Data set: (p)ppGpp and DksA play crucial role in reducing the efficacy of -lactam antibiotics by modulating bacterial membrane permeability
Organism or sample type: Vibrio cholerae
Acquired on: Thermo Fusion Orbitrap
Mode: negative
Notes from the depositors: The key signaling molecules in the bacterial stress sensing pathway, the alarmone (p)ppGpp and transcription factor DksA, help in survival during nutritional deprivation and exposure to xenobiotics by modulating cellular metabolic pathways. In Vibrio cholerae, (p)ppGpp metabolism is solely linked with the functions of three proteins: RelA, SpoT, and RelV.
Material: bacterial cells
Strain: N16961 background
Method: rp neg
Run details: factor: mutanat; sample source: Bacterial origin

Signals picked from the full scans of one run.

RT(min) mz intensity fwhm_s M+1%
3.24 163.8468 1.1e4 69 -
3.24 91.2350 8.7e3 16 -
3.24 169.8336 8.3e3 34 -
3.24 325.9012 7.4e3 64 -
3.24 222.8299 7.4e3 50 -
3.24 90.7731 7.4e3 42 -
3.24 213.1244 5.4e3 7 -
3.24 350.8585 5.4e3 85 -
3.24 391.8879 5.2e3 65 -
3.24 201.8020 4.9e3 35 -
3.24 330.8993 4.3e3 57 -
3.24 292.8701 4.1e3 46 -
3.24 125.0242 4.0e3 9 -
3.24 179.8418 3.7e3 27 -
3.24 158.0458 3.4e3 25 -
3.24 246.9652 3.3e3 16 -
3.24 177.8447 3.2e3 14 -
3.24 106.9435 3.0e3 14 -
3.24 327.8775 3.0e3 37 -
3.24 334.8803 2.4e3 12 -
3.27 134.0471 2.9e4 9 -
3.27 125.8730 1.9e4 85 -
3.27 269.8452 7.4e3 46 -
3.27 186.8976 6.4e3 51 -
3.27 143.8650 5.6e3 78 -
3.27 327.8594 5.5e3 67 -
3.27 124.0402 5.3e3 90 -
3.27 88.0119 4.2e3 51 -
3.27 438.8737 3.3e3 41 -
3.27 222.8422 3.1e3 35 -
3.27 161.8756 3.1e3 11 -
3.27 437.8486 2.8e3 21 -
3.27 206.9217 2.7e3 21 -
3.27 155.0349 2.5e3 18 -
3.27 180.9819 2.4e3 11 -
3.30 209.8338 2.0e4 67 -
3.30 91.0142 1.6e4 21 -
3.30 367.9067 5.0e3 62 -
3.30 94.9948 5.0e3 25 -
3.30 100.0038 4.9e3 122 -
3.30 153.8998 4.2e3 78 -
3.30 155.0712 4.1e3 19 -
3.30 95.0249 3.4e3 14 -
3.30 156.8948 3.3e3 39 -
3.30 289.8903 2.8e3 14 -
3.33 116.0351 3.2e4 337 -
3.33 274.1410 1.2e4 9 -
3.33 220.1469 8.3e3 147 -
3.33 136.8628 7.3e3 21 -
3.33 297.9008 6.3e3 76 -
3.33 115.0147 4.2e3 42 -
3.33 369.8611 4.2e3 16 -
3.33 233.9469 3.8e3 41 -
3.33 282.8802 3.6e3 25 -
3.33 514.8936 3.3e3 28 -
3.33 341.9328 2.9e3 34 -
3.33 169.0869 2.8e3 25 -
3.36 119.9074 8.7e3 48 -
3.36 424.8183 8.6e3 83 -
3.36 324.8809 7.2e3 67 -
3.36 211.9145 5.4e3 92 -
3.36 359.8712 4.3e3 42 -
3.36 244.9856 4.1e3 119 -
3.36 556.8161 3.7e3 39 -
3.36 366.8702 2.2e3 12 -
3.39 375.8781 1.6e4 83 -
3.39 232.8587 9.0e3 67 -
3.39 203.8444 4.9e3 69 -
3.39 232.9446 3.7e3 37 -
3.39 433.8723 3.2e3 21 -
3.39 121.9044 3.2e3 9 -
3.41 101.0242 3.4e4 12 -
3.41 104.9537 1.9e4 78 -
3.41 207.9187 1.6e4 101 -
3.41 184.9159 9.1e3 99 -
3.41 384.9356 8.5e3 78 -
3.41 217.8502 5.2e3 62 -
3.41 343.9062 3.6e3 32 -
3.44 213.0041 1.3e4 12 -
3.44 167.8366 7.7e3 35 -
3.44 178.9489 5.7e3 97 -
3.44 420.8688 4.9e3 41 -
3.44 365.8494 4.8e3 55 -
3.44 365.8891 4.3e3 50 -
3.44 369.8440 4.2e3 53 -
3.44 384.8625 3.6e3 27 -
3.44 520.9103 3.4e3 34 -
3.44 118.9322 2.8e3 16 -
3.44 151.0399 2.8e3 11 -
3.47 113.9888 1.7e4 101 -
3.47 164.9272 1.6e4 99 -
3.47 333.9383 1.2e4 74 -
3.47 320.9039 8.0e3 64 -
3.47 388.8914 7.3e3 69 -
3.47 163.9286 5.8e3 73 -
3.47 344.1466 5.3e3 7 -
3.47 375.8438 5.3e3 65 -
3.47 460.8559 5.2e3 57 -
3.47 190.8883 3.7e3 25 -
3.47 316.8748 3.6e3 37 -
3.47 297.8619 3.3e3 41 -
3.47 127.0027 3.1e3 12 -
3.47 85.0293 2.9e3 25 -
3.47 125.0243 2.5e3 9 -
3.50 221.8425 3.6e4 30 -
3.50 267.8481 3.2e4 99 -
3.50 197.8898 1.0e4 88 -
3.50 157.0117 9.8e3 44 -
3.50 225.9267 6.5e3 69 -
3.50 651.0974 5.3e3 9 -
3.50 240.9288 4.3e3 48 -
3.50 372.9041 3.4e3 16 -
3.50 90.9526 3.0e3 27 -
3.50 261.8925 2.5e3 14 -
3.53 275.8799 2.2e4 97 -
3.53 275.9188 1.1e4 81 -
3.53 277.8769 9.2e3 97 -
3.53 188.9331 9.0e3 57 -
3.53 277.0865 8.9e3 7 -
3.53 411.8813 6.5e3 37 -
3.53 165.8943 5.0e3 28 -
3.53 433.8369 4.7e3 35 -
3.53 264.9346 4.2e3 48 -
3.53 248.8872 4.1e3 11 -
3.53 181.9472 4.0e3 35 -
3.53 164.0352 3.4e3 9 -
3.53 303.8963 3.2e3 27 -
3.56 367.0621 3.1e4 7 -
3.56 418.0596 1.1e4 7 -
3.56 261.8134 4.1e3 37 -
3.56 172.0978 3.1e3 21 -
3.56 162.9334 2.6e3 14 -
3.56 130.9574 2.5e3 12 -
3.59 227.0674 2.8e4 7 -
3.59 353.8962 2.0e4 83 -
3.59 652.0818 1.1e4 18 -
3.59 136.8629 9.9e3 16 -
3.59 170.0458 8.7e3 7 -
3.59 749.1330 6.6e3 28 -
3.59 392.8685 6.5e3 46 -
3.59 166.9242 5.4e3 60 -
3.59 361.8724 4.9e3 65 -
3.59 220.8453 4.5e3 48 -
3.59 343.8674 4.2e3 78 -
3.59 135.0310 3.5e3 21 -
3.62 335.8911 2.1e4 85 -
3.62 91.0142 1.6e4 18 -
3.62 201.9061 9.1e3 168 -
3.62 148.9496 7.1e3 78 -
3.62 446.9062 6.3e3 69 -
3.62 157.8628 5.4e3 62 -
3.62 475.8375 4.8e3 32 -
3.62 456.8788 4.7e3 74 -
3.62 357.8731 4.6e3 81 -
3.62 199.0976 4.3e3 18 -
3.62 118.9323 4.1e3 18 -
3.62 387.8757 3.8e3 21 -
3.62 158.8930 3.1e3 11 -
3.65 82.9717 3.6e4 67 -
3.65 443.8656 1.0e4 64 -
3.65 223.8395 9.0e3 80 -
3.65 452.9231 7.4e3 44 -
3.65 401.9257 6.7e3 55 -
3.65 458.2373 6.4e3 7 -
3.65 300.1203 5.2e3 7 -
3.65 469.9132 4.8e3 48 -
3.65 250.9210 3.0e3 21 -
3.68 678.0959 3.3e4 37 23
3.68 132.8677 2.8e4 19 -
3.68 298.0699 1.7e4 9 -
3.68 310.9312 1.4e4 78 -
3.68 146.9613 1.3e4 14 -
3.68 238.9317 1.0e4 78 -
3.68 394.8910 8.9e3 69 -
3.68 275.9062 8.8e3 85 -
3.68 256.8220 7.2e3 19 -
3.68 306.9193 6.4e3 50 -
3.68 302.1360 6.0e3 9 -
3.68 327.9213 5.8e3 76 -
3.68 395.9089 5.2e3 62 -
3.68 269.9066 5.0e3 78 -
3.68 195.8552 4.6e3 30 -
3.68 700.0776 4.2e3 12 -
3.68 160.8437 3.5e3 35 -
3.68 528.8431 2.8e3 11 -
3.68 391.8970 2.6e3 9 -
3.71 191.9462 3.3e4 97 -
3.71 439.8887 8.4e3 65 -
3.71 370.8864 5.3e3 78 -
3.71 255.9220 5.2e3 76 -
3.71 182.8966 4.4e3 94 -
3.71 211.9180 4.0e3 12 -
3.71 292.8701 3.7e3 11 -
3.71 91.0544 3.3e3 69 -
3.71 325.9064 2.8e3 16 -
3.74 170.8331 1.3e4 18 -
3.74 136.8630 9.6e3 12 -
3.74 243.9563 6.4e3 51 -
3.74 316.1517 5.8e3 7 -
3.74 346.0560 5.6e3 46 -
